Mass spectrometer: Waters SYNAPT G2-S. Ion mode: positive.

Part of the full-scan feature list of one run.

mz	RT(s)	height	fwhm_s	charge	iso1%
409.217	190	5.4e2	20	-	-
365.121	195	3.1e3	17	-	-
374.254	195	2.8e3	28	-	-
265.143	195	1.8e3	20	-	-
352.212	195	1.3e3	40	-	-
243.121	195	1.1e3	25	-	-
430.176	195	7.8e2	25	-	-
367.209	195	5.6e2	25	-	-
107.050	199	3.2e3	41	-	-
247.133	199	1.9e3	40	-	-
306.136	199	1.5e3	32	-	-
217.105	199	9.0e2	60	-	-
155.085	199	6.3e2	33	-	-
207.112	199	5.4e2	32	-	-
479.155	204	2.5e3	33	-	-
273.168	204	2.1e3	17	-	-
279.158	204	1.5e3	40	-	-
173.133	204	1.3e3	74	-	-
327.105	204	1.0e3	32	-	-
431.187	204	9.0e2	40	-	-
337.163	207	2.9e3	61	-	-
427.155	207	2.4e3	61	-	-
259.095	207	1.8e3	28	-	-
261.149	207	1.7e3	24	-	-
305.186	207	1.7e3	33	-	-
229.141	207	1.7e3	28	-	-
250.110	207	1.2e3	24	-	-
136.932	207	1.1e3	90	-	-
393.189	207	7.8e2	28	-	-
180.101	207	6.3e2	53	-	-
199.022	212	3.1e3	20	-	-
509.202	212	3.0e3	15	-	-
531.183	212	2.8e3	25	-	-
371.168	212	2.7e3	24	-	-
469.178	212	2.4e3	28	-	-
501.136	212	2.2e3	37	-	-
525.168	212	1.7e3	24	-	-
233.153	212	1.6e3	20	-	-
127.112	212	9.8e2	28	-	-
443.149	212	9.6e2	28	-	-
187.148	212	9.1e2	85	-	-
279.091	212	7.6e2	32	-	-
293.172	212	5.7e2	28	-	-
497.201	212	4.6e2	28	-	-
315.128	215	2.9e3	17	-	-
411.198	215	2.9e3	24	-	-
125.097	215	2.1e3	17	-	-
288.125	215	1.5e3	35	-	-
123.117	215	8.9e2	72	-	-
471.220	215	7.5e2	52	-	-
171.118	215	6.3e2	28	-	-
437.176	215	5.0e2	44	-	-
153.055	219	3.2e3	28	-	-
225.044	219	3.2e3	17	-	-
231.062	219	2.1e3	12	-	-
447.197	219	1.9e3	32	-	-
177.165	219	1.0e3	15	-	-
267.158	224	1.1e3	40	-	-
261.111	224	9.7e2	74	-	-
305.136	224	9.4e2	60	-	-
171.150	224	6.6e2	166	-	-
359.130	227	3.1e3	17	-	-
221.117	227	2.8e3	17	-	-
304.157	227	2.1e3	25	-	-
247.108	227	2.1e3	17	-	-
231.137	227	1.9e3	48	-	-
191.144	227	1.9e3	20	-	-
225.124	227	6.5e2	37	-	-
175.075	227	6.1e2	32	-	-
277.105	227	5.2e2	37	-	-
189.092	232	3.0e3	25	-	-
335.147	232	1.6e3	40	-	-
215.127	232	1.1e3	20	-	-
467.184	232	5.6e2	28	-	-
399.105	235	3.2e3	12	-	-
167.107	235	3.0e3	17	-	-
277.142	235	2.3e3	114	-	-
405.114	235	2.1e3	20	-	-
303.134	235	8.8e2	28	-	-
149.060	235	8.2e2	33	-	-
305.100	235	7.8e2	41	-	-
379.173	235	6.9e2	65	-	-
507.186	240	3.3e3	25	-	-
529.168	240	3.1e3	20	-	-
523.152	240	2.8e3	25	-	-
423.126	240	1.8e3	41	-	-
421.111	240	1.6e3	28	-	-
273.111	240	9.3e2	82	-	-
317.136	240	5.5e2	45	-	-
245.083	240	4.9e2	28	-	-
287.126	240	4.6e2	28	-	-
215.144	240	4.5e2	37	-	-
245.117	244	1.4e3	41	-	-
489.172	244	1.2e3	25	-	-
197.117	244	4.3e2	48	-	-
297.131	247	2.3e3	15	-	-
217.032	247	2.0e3	20	-	-
507.152	247	1.1e3	17	-	-
144.992	247	1.0e3	73	-	-
381.153	247	6.9e2	37	-	-
195.088	247	6.2e2	20	-	-
339.142	252	1.9e3	25	-	-
513.172	252	1.2e3	20	-	-
523.253	252	1.1e3	28	-	-
363.178	252	5.8e2	68	-	-
431.132	255	3.2e3	17	-	-
140.069	255	2.5e3	173	-	-
135.081	255	2.5e3	24	-	-
151.076	255	2.3e3	20	-	-
117.071	255	2.3e3	20	-	-
145.065	255	1.9e3	32	-	-
548.269	255	1.3e3	20	-	-
369.117	255	1.3e3	33	-	-
525.124	255	9.7e2	24	-	-
414.269	255	9.2e2	85	-	-
199.148	255	8.7e2	24	-	-
475.196	255	8.6e2	20	-	-
465.180	255	5.5e2	28	-	-
515.151	260	2.9e3	21	-	-
319.150	260	2.2e3	17	-	-
397.147	260	2.2e3	17	-	-
358.150	260	1.1e3	25	-	-
283.115	260	8.9e2	35	-	-
318.137	260	8.2e2	37	-	-
245.154	264	2.4e3	20	-	-
373.145	264	1.5e3	28	-	-
253.194	264	8.8e2	24	-	-
307.153	264	4.9e2	68	-	-
226.144	268	3.3e3	12	-	-
403.089	268	2.7e3	20	-	-
263.068	268	2.4e3	24	-	-
201.128	268	2.3e3	15	-	-
311.121	268	2.2e3	24	-	-
413.141	268	1.9e3	40	-	-
143.086	268	1.7e3	15	-	-
217.032	268	1.5e3	15	-	-
171.117	268	1.2e3	25	-	-
173.096	268	1.2e3	28	-	-
229.156	268	1.1e3	48	-	-
124.007	268	1.1e3	12	-	-
418.280	268	4.9e2	25	-	-
281.078	272	3.4e3	28	-	-
172.976	272	3.2e3	17	-	-
163.112	272	3.2e3	12	-	-
141.019	272	3.1e3	12	-	-
229.087	272	3.1e3	15	-	-
223.133	272	3.0e3	17	-	-
165.128	272	2.9e3	20	-	-
145.102	272	2.9e3	20	-	-
147.117	272	2.6e3	24	-	-
205.122	272	2.6e3	17	-	-
199.022	272	2.5e3	20	-	-
171.081	272	2.5e3	33	-	-
409.183	272	2.3e3	24	-	-
473.232	272	2.2e3	20	-	-
175.112	272	2.0e3	20	-	-
203.107	272	1.8e3	20	-	-
157.102	272	1.7e3	17	-	-
183.116	272	1.6e3	20	-	-
128.063	272	1.4e3	25	-	-
189.127	272	1.3e3	20	-	-
203.143	272	1.1e3	57	-	-
232.998	272	1.0e3	44	-	-
109.066	272	7.9e2	12	-	-
323.146	272	7.6e2	50	-	-
155.086	272	7.5e2	28	-	-
341.193	272	7.3e2	28	-	-
169.101	272	7.1e2	37	-	-
299.200	272	6.5e2	32	-	-
407.204	272	6.5e2	48	-	-
211.132	276	2.2e3	24	-	-
114.972	276	7.5e2	149	-	-
227.126	280	2.9e3	17	-	-
233.079	280	2.1e3	21	-	-
451.155	280	2.1e3	33	-	-
151.076	280	1.6e3	17	-	-
354.227	280	1.5e3	28	-	-
370.107	280	1.2e3	17	-	-
311.182	280	7.5e2	43	-	-
141.984	280	6.6e2	108	-	-
277.104	280	3.7e2	41	-	-
291.120	284	2.1e3	68	1	19
148.112	284	1.7e3	16	-	-
370.223	284	1.4e3	16	-	-
147.081	284	9.8e2	12	-	-
397.144	284	8.0e2	28	-	-
267.176	284	6.3e2	53	-	-
124.956	284	3.9e2	56	-	-
507.183	284	3.5e2	23	-	-
223.094	289	3.1e3	28	-	-
113.964	289	2.8e3	203	-	-
247.133	289	2.8e3	16	-	-
457.204	289	2.2e3	65	1	22
407.167	289	2.2e3	20	-	-
283.154	289	2.2e3	20	-	-
279.120	289	1.6e3	21	-	-
317.135	289	7.7e2	13	-	-
287.101	289	6.3e2	69	-	-
409.177	289	4.7e2	25	-	-
209.154	289	3.8e2	28	-	-
